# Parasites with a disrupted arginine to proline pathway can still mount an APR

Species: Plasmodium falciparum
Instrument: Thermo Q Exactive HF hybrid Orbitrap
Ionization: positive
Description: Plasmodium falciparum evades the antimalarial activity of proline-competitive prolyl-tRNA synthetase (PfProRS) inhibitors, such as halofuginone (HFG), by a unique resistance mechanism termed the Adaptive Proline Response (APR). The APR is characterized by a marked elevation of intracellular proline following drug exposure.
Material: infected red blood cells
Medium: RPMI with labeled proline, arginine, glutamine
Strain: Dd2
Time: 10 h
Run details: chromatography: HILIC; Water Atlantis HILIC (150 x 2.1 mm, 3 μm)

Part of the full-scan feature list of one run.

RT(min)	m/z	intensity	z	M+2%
15.84	187.225	1.7e6	-	-
15.84	125.986	1.4e6	-	-
15.84	118.086	1.1e6	-	-
15.84	199.188	6.7e5	-	-
15.85	144.982	9.9e5	-	-
15.85	84.960	5.6e5	-	-
15.85	158.027	2.4e6	-	-
15.86	118.065	7.1e5	-	-
15.86	163.133	1.0e6	-	-
15.86	84.960	5.7e5	-	-
15.87	74.096	9.7e5	-	-
15.88	100.075	3.2e6	-	-
15.88	216.085	1.9e6	-	-
15.88	141.000	1.1e6	-	-
15.89	125.986	1.2e6	-	-
15.90	167.013	4.7e5	-	-
15.90	100.075	3.3e6	-	-
15.90	187.225	1.7e6	-	-
15.90	163.133	1.3e6	-	-
15.90	197.173	4.8e5	1	-
15.91	141.958	2.8e6	-	-
15.91	199.188	6.7e5	-	-
15.91	182.985	2.2e6	-	-
15.91	118.086	1.2e6	-	-
15.91	159.969	6.3e5	-	-
15.91	84.960	5.8e5	-	-
15.91	167.013	4.9e5	-	-
15.93	146.165	3.4e6	-	-
15.93	100.076	3.3e6	-	-
15.93	74.096	8.9e5	-	-
15.93	144.982	8.1e5	-	-
15.93	194.154	3.9e5	-	-
15.94	141.000	1.0e6	-	-
15.95	100.075	3.3e6	-	-
15.95	125.986	1.3e6	-	-
15.95	231.116	1.0e6	-	-
15.95	159.969	6.2e5	-	-
15.95	141.958	3.1e6	-	-
15.95	182.985	1.9e6	-	-
15.98	130.159	8.7e5	-	-
15.98	125.986	1.3e6	-	-
15.98	124.087	3.9e5	-	-
